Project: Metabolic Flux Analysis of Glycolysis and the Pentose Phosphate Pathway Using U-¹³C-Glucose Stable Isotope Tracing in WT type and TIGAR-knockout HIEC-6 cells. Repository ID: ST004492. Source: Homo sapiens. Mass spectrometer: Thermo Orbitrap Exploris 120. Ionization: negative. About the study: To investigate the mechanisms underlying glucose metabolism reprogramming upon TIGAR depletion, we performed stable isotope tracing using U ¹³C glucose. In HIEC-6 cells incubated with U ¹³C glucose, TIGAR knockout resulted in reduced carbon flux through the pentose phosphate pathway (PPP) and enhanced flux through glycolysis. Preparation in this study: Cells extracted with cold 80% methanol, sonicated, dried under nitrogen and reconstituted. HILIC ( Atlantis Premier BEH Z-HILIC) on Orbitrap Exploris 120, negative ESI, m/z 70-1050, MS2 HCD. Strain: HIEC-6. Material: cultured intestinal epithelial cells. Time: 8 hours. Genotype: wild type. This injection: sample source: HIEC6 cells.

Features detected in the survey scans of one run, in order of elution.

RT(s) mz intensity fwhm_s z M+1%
199 186.0885 2.2e5 3 - -
199 371.1366 1.7e5 2 - -
200 181.0719 1.7e6 3 1 9
200 287.0172 3.4e5 3 1 14
200 191.9838 6.8e5 32 - -
201 89.0244 5.0e5 2 - -
201 159.9392 3.3e5 4 - -
201 481.9834 2.1e5 3 - -
201 238.9688 2.6e5 32 - -
201 399.9796 1.7e5 4 - -
201 317.9768 2.5e5 4 - -
201 181.0289 1.9e5 2 1 12
202 285.0015 7.0e5 2 - -
202 191.9838 6.7e5 2 1 8
202 210.9314 2.5e5 2 - -
202 118.0412 1.7e5 2 - -
202 144.8664 7.9e5 1 - -
202 174.8290 7.6e5 2 - -
202 211.9292 4.5e5 4 - -
202 146.8634 4.4e5 1 - -
202 74.0239 2.4e5 2 - -
203 170.8293 1.7e6 1 1 8
203 197.8079 1.4e6 1 - -
203 302.0517 1.3e6 1 - -
203 153.8686 1.3e6 1 - -
203 195.8108 9.8e5 1 - -
203 258.1094 8.2e5 1 - -
203 199.8049 7.6e5 1 - -
203 155.8656 7.1e5 1 - -
203 138.8900 6.3e5 1 - -
203 240.0513 6.1e5 1 - -
203 271.0927 5.7e5 1 - -
203 174.8270 3.6e5 2 - -
203 182.8617 2.7e5 1 - -
203 128.8713 2.3e5 1 - -
203 289.0499 1.8e6 1 - -
203 325.0266 1.2e6 1 - -
203 201.0710 1.1e6 1 1 17
203 128.8921 1.1e6 1 - -
203 217.0484 8.5e5 1 - -
203 283.0298 6.7e5 1 - -
203 288.0536 5.8e5 1 - -
203 198.9543 5.4e5 1 - -
203 180.8596 4.9e5 1 - -
203 181.0718 3.7e5 1 - -
203 327.0236 3.3e5 1 - -
203 132.0303 3.1e5 1 - -
203 220.0687 2.6e5 2 - -
203 70.0298 2.4e5 2 - -
203 218.0332 2.1e5 1 - -
203 150.8872 2.0e5 2 - -
203 148.8638 1.9e5 1 - -
203 219.0456 1.9e5 1 - -
203 195.0436 6.6e5 2 - -
203 120.0316 2.3e5 27 - -
203 324.0303 1.9e5 1 - -
203 183.0662 2.7e5 5 - -
204 222.0466 4.5e5 4 - -
205 220.0496 1.3e6 4 - -
205 160.8420 8.8e5 3 - -
205 129.0321 2.3e5 2 - -
205 694.0011 1.9e5 4 - -
206 193.9791 2.6e5 9 - -
206 160.8420 1.0e6 2 - -
206 132.8678 1.0e6 2 - -
206 162.8394 9.7e5 2 - -
206 136.8632 2.3e5 2 - -
206 838.6711 3.1e5 2 - -
206 695.9978 2.3e5 2 - -
207 258.1095 4.4e5 3 - -
207 132.8678 1.4e6 2 - -
207 162.8394 8.5e5 2 - -
207 165.8393 4.4e5 2 - -
207 136.8632 3.5e5 5 - -
207 696.6638 1.9e5 2 - -
207 142.9729 3.3e5 10 - -
207 839.0040 2.4e5 3 - -
208 836.0087 3.6e5 1 - -
208 165.8412 2.6e5 2 - -
208 695.3325 2.2e5 5 - -
208 145.0507 1.7e5 6 - -
208 168.9893 6.7e5 14 - -
208 140.9758 4.5e5 9 - -
208 840.0026 3.2e5 5 - -
208 165.8326 2.9e5 3 - -
208 144.9700 1.7e5 9 - -
208 195.0436 3.6e5 3 - -
208 837.3400 3.0e5 8 - -
208 84.0455 2.9e5 5 - -
209 195.9761 3.4e5 10 - -
209 836.6745 3.1e5 2 - -
209 163.8355 3.0e5 2 - -
209 101.9242 2.2e5 8 - -
209 126.0310 1.7e5 6 - -
209 694.0013 1.9e5 1 - -
209 293.1758 1.7e5 6 - -
209 100.9259 6.7e5 7 - -
209 192.0336 6.1e5 3 - -
209 227.9605 5.3e5 4 - -
209 165.8325 3.3e5 3 - -
209 178.8587 2.3e5 3 - -
209 981.3446 1.9e5 2 - -
209 979.3476 1.8e5 2 - -
210 165.8412 6.5e5 2 - -
210 117.0194 4.5e5 7 - -
210 839.3373 2.6e5 4 - -
210 324.0303 2.2e5 6 - -
210 166.9838 2.1e5 2 - -
210 162.8390 8.9e5 5 - -
210 97.9313 3.5e5 6 - -
210 694.6667 2.8e5 5 - -
210 84.9512 2.1e5 6 - -
210 87.9726 2.1e5 10 - -
210 946.0100 1.9e5 3 - -
210 840.6679 1.8e5 2 - -
210 201.8020 1.7e5 3 - -
210 220.0931 1.2e6 3 - -
210 163.8432 7.5e5 2 - -
210 82.9541 6.1e5 7 - -
210 217.0830 3.2e5 3 - -
210 72.9431 2.6e5 8 - -
210 218.1034 2.2e5 7 - -
211 80.9652 4.8e5 4 - -
211 203.0822 4.5e5 7 - -
211 94.9251 1.7e6 5 - -
211 130.8893 9.0e5 7 1 14
211 74.0247 5.4e5 4 - -
211 320.0623 3.5e5 4 - -
211 199.0725 2.0e5 2 - -
211 112.9993 1.9e5 6 - -
211 310.9980 1.9e5 6 - -
211 258.9211 1.8e5 5 - -
211 146.0458 9.0e5 1 - -
211 78.9590 8.8e5 8 - -
211 144.8697 3.9e5 8 - -
211 283.0298 3.6e5 5 - -
211 836.0090 2.5e5 2 - -
211 176.8591 2.3e5 4 - -
211 289.0500 1.1e6 7 - -
211 153.8686 9.9e5 3 - -
211 146.8668 5.9e5 7 - -
211 178.8587 4.7e5 2 - -
211 182.8566 2.9e5 5 - -
211 142.0510 2.5e5 7 - -
212 96.9696 1.3e6 6 - -
212 379.1455 8.9e5 5 - -
212 114.9493 8.3e5 6 - -
212 128.8922 8.2e5 8 1 18
212 116.0353 7.0e5 3 - -
212 240.0514 5.8e5 6 - -
212 117.9287 5.2e5 5 - -
212 327.0237 4.2e5 4 - -
212 198.9543 4.1e5 6 - -
212 319.0066 3.7e5 5 - -
212 98.9491 3.3e5 5 - -
212 114.9195 2.2e5 11 - -
212 302.0518 8.3e5 7 1 21
212 201.0710 8.0e5 8 - -
212 373.1254 5.2e5 5 - -
212 165.8327 4.8e5 3 - -
212 177.8600 4.5e5 5 - -
212 276.9316 3.9e5 3 - -
212 182.8616 3.3e5 5 - -
212 70.9461 3.2e5 10 - -
212 378.1492 3.1e5 4 - -
212 271.0394 2.6e5 5 - -
212 160.9374 1.9e5 7 - -
212 378.1422 1.8e5 3 - -
212 131.0351 1.7e5 2 - -
212 325.0267 1.1e6 6 - -
212 170.8321 8.6e5 4 - -
212 159.9393 7.7e5 5 - -
212 174.8609 5.4e5 5 - -
212 238.9129 3.7e5 3 - -
212 223.0571 3.4e5 2 - -
212 127.8736 3.2e5 8 - -
212 179.8601 3.2e5 3 - -
212 128.8715 2.7e5 2 - -
212 607.1816 2.1e5 8 - -
212 367.0272 2.0e5 3 - -
212 138.8901 1.0e6 6 - -
212 285.0015 1.0e6 3 - -
212 180.8596 9.0e5 4 - -
212 195.9059 6.0e5 3 - -
212 96.9221 4.3e5 5 - -
212 288.0536 3.4e5 5 - -
212 228.8037 2.3e5 2 - -
212 176.8594 2.2e5 2 - -
212 129.8706 2.0e5 6 - -
212 157.9083 1.9e5 3 - -
212 229.1346 1.8e5 4 - -
212 180.8558 1.7e5 6 - -
212 230.8011 1.7e5 3 - -
213 88.0404 3.4e5 5 - -
213 156.9446 3.1e5 4 - -
213 114.0561 2.8e5 8 - -
213 114.9341 2.5e5 4 - -
213 233.7997 2.1e5 2 - -
213 148.8638 2.0e5 9 - -
213 130.0510 2.0e5 4 - -
213 155.8656 1.2e6 3 - -
213 98.0247 2.8e5 5 - -
213 231.8028 1.7e5 2 - -
213 217.8539 9.3e5 4 - -
213 172.8301 4.8e5 3 - -
213 165.8331 4.5e5 4 - -
213 318.7200 3.7e5 2 - -
213 614.4506 3.0e5 1 - -
213 164.0718 2.7e5 8 - -
213 300.7489 2.5e5 2 - -
213 192.9113 2.4e5 3 - -
213 174.8289 2.2e5 2 - -
213 674.4058 2.2e5 2 - -
213 278.9813 2.0e5 4 - -
213 314.7257 2.0e5 3 - -
213 196.8948 1.8e5 3 - -
213 244.7874 1.8e5 2 - -
213 110.0248 1.8e5 2 - -
213 143.8686 1.7e5 2 - -
213 256.2363 1.7e5 4 - -
214 197.8079 1.2e6 4 - -
214 258.7642 8.8e5 2 - -
214 195.8108 7.7e5 4 - -
214 170.8333 7.4e5 2 - -
214 323.1071 6.7e5 2 - -
214 160.9356 6.3e5 4 - -
214 256.7671 5.1e5 2 - -
214 316.7228 4.7e5 2 - -
214 260.7614 4.3e5 2 - -
214 112.8961 3.8e5 2 - -
214 189.8614 3.4e5 3 - -
214 157.8627 3.4e5 3 - -
214 242.7902 3.3e5 2 - -
214 118.8997 3.1e5 4 - -
214 236.7994 3.0e5 3 - -
214 234.8023 3.0e5 3 - -
214 200.8062 2.9e5 2 - -
214 616.4474 2.8e5 2 - -
214 174.8396 2.5e5 1 - -
214 240.7931 2.2e5 1 - -
214 172.8424 1.9e5 3 - -
214 990.1036 1.9e5 2 - -
214 112.8972 1.7e5 2 - -
214 334.6941 7.2e5 2 - -
214 214.8593 5.0e5 4 - -
214 704.3565 3.6e5 2 - -
214 482.5592 3.6e5 2 - -
214 556.4914 3.6e5 2 - -
214 218.8521 3.4e5 2 - -
214 706.3539 3.4e5 2 - -
214 156.9123 3.3e5 11 - -
214 154.8688 3.1e5 3 - -
214 988.1076 3.1e5 2 - -
214 114.9207 2.9e5 7 - -
214 199.8511 2.6e5 3 - -
214 554.4944 2.6e5 2 - -
214 984.1128 2.5e5 2 - -
214 692.3772 2.4e5 2 - -
214 156.8658 2.4e5 3 - -
214 992.1017 2.3e5 1 - -
214 702.3589 2.2e5 2 - -
214 318.9798 2.0e5 9 - -
214 628.4268 2.0e5 2 - -
214 201.8020 1.9e5 2 - -
214 155.9111 1.8e5 4 - -
214 130.0874 8.8e5 14 - -
214 332.6969 7.1e5 2 - -
214 116.0717 5.2e5 5 - -
214 558.4891 3.9e5 2 - -
214 1004.0806 3.3e5 2 - -
214 173.0567 3.2e5 2 - -
214 708.3511 3.2e5 2 - -
214 690.3799 2.7e5 2 - -
214 234.8199 2.7e5 2 - -
214 688.3830 2.6e5 2 - -
214 630.4243 2.5e5 2 - -
214 336.6913 2.5e5 2 - -
214 191.8585 2.4e5 3 - -
214 986.1093 1.9e5 2 - -
214 710.3483 1.8e5 1 - -
214 168.9893 8.2e5 10 - -
214 199.8050 6.4e5 4 - -
214 283.2643 3.7e5 30 - -
214 632.4214 3.3e5 2 - -
214 219.8453 3.2e5 2 - -
214 480.5618 3.0e5 2 - -
214 484.5563 2.6e5 2 - -
214 281.2486 2.6e5 7 - -
214 1006.0778 2.5e5 1 - -
214 1002.0835 2.4e5 2 - -
214 198.8090 1.8e5 4 - -
214 634.4185 1.7e5 2 - -
214 1008.0750 1.7e5 1 - -
214 612.4533 1.7e5 2 - -
215 112.9225 5.8e5 11 - -
215 330.6996 3.9e5 2 - -
215 210.9313 3.7e5 5 - -
215 105.0378 3.1e5 2 - -
215 118.9926 2.2e5 4 - -
215 782.2844 1.8e5 1 - -
215 102.0197 8.5e5 3 - -
215 211.9292 8.1e5 5 - -
215 112.9856 6.4e5 1 - -
215 187.8847 3.0e5 3 - -
215 167.9393 2.3e5 5 - -
215 189.8818 1.9e5 2 - -
215 185.0762 1.8e6 2 - -
215 75.0088 8.7e5 1 - -
215 146.0459 7.1e5 2 - -
215 85.0043 4.6e5 11 - -
215 213.9263 2.9e5 6 - -
215 89.0429 1.2e6 1 - -
215 71.0138 6.1e5 2 - -
216 116.9725 3.2e5 4 - -
216 304.8560 3.1e5 3 - -
216 402.8330 2.3e5 3 - -
216 306.8533 3.1e5 3 - -
216 600.7844 2.1e5 2 - -
216 404.8304 2.1e5 3 - -
216 500.8101 1.7e5 2 - -
216 116.0717 3.9e5 7 - -
216 598.7871 2.2e5 4 - -
216 88.0404 2.1e5 9 - -
216 698.7615 1.8e5 3 - -
216 696.7640 1.7e5 4 - -
216 407.8830 1.7e5 3 - -
216 796.7386 1.7e5 3 - -
217 134.9434 7.3e5 4 - -
217 524.8544 5.9e5 3 1 12
217 622.8314 5.8e5 4 1 17
217 230.9234 4.5e5 4 - -
217 720.8086 4.5e5 3 1 19
217 760.7436 1.9e5 9 - -
217 232.9206 1.7e5 3 - -
217 328.9005 1.5e6 4 1 7
217 426.8774 1.0e6 4 1 9
217 431.9276 9.8e5 5 1 10
217 529.9046 8.7e5 4 1 18
217 818.7856 3.8e5 4 1 16
217 430.9297 2.6e5 4 - -
217 940.8066 2.3e5 2 1 29
217 664.7642 1.9e5 5 - -
217 762.7415 1.9e5 7 - -
217 918.7603 1.7e5 4 1 34
217 916.7623 1.7e5 3 - -
217 646.8759 1.7e6 3 1 16
217 842.8299 4.2e5 3 1 27
217 334.9483 2.0e5 4 - -
218 744.8530 9.3e5 3 1 19
218 526.8519 3.5e5 4 - -
218 858.7207 1.9e5 5 1 18
218 662.7667 1.8e5 10 - -
218 338.9691 1.7e5 4 - -
218 650.8716 1.8e5 2 - -
218 105.0378 1.5e6 4 - -
218 158.9975 3.5e5 7 - -
219 172.0009 1.8e5 7 - -
219 85.0295 4.7e5 5 - -
219 131.0445 1.7e5 6 - -
219 71.0139 8.9e5 6 1 6
219 113.0244 8.0e5 5 1 8
219 136.0518 4.4e5 5 - -
219 87.0272 3.7e5 6 - -
219 119.0350 3.3e5 9 - -
219 161.0455 2.8e5 6 - -
219 103.0222 2.6e5 6 - -
219 154.0623 2.1e5 6 - -
219 123.0484 1.4e6 1 - -
219 167.0657 1.0e6 6 - -
219 149.0551 6.9e5 2 - -
219 179.0561 6.4e5 5 - -
219 90.0188 5.5e5 5 - -
219 101.0244 4.6e5 6 - -
219 76.0396 4.1e5 6 - -
220 168.9893 5.6e5 5 - -
220 87.0087 1.7e5 7 - -
220 244.0939 7.0e5 2 1 26
220 100.0306 3.6e5 6 - -
220 269.0794 2.8e5 5 - -
220 123.0484 1.2e6 4 - -
220 215.0332 5.9e5 3 1 7
220 85.0043 3.5e5 2 - -
220 183.0606 2.2e5 4 - -
221 149.0551 5.7e5 3 - -
221 379.1455 2.5e5 5 - -
221 173.0567 3.3e5 3 - -
221 105.0378 1.6e6 3 - -
222 784.7881 4.3e5 8 - -
222 882.7649 3.2e5 4 1 22
222 940.8067 1.7e5 3 1 19
223 548.8989 1.5e6 4 1 15
223 452.9198 9.7e5 3 1 11
223 744.8530 8.2e5 3 1 16
223 686.8110 5.9e5 8 - -
223 842.8297 3.8e5 3 - -
223 786.7862 2.8e5 8 - -
223 844.8278 2.2e5 3 1 23
223 408.9113 2.0e5 9 - -
223 506.8882 1.9e5 5 - -
223 646.8759 1.4e6 3 1 16
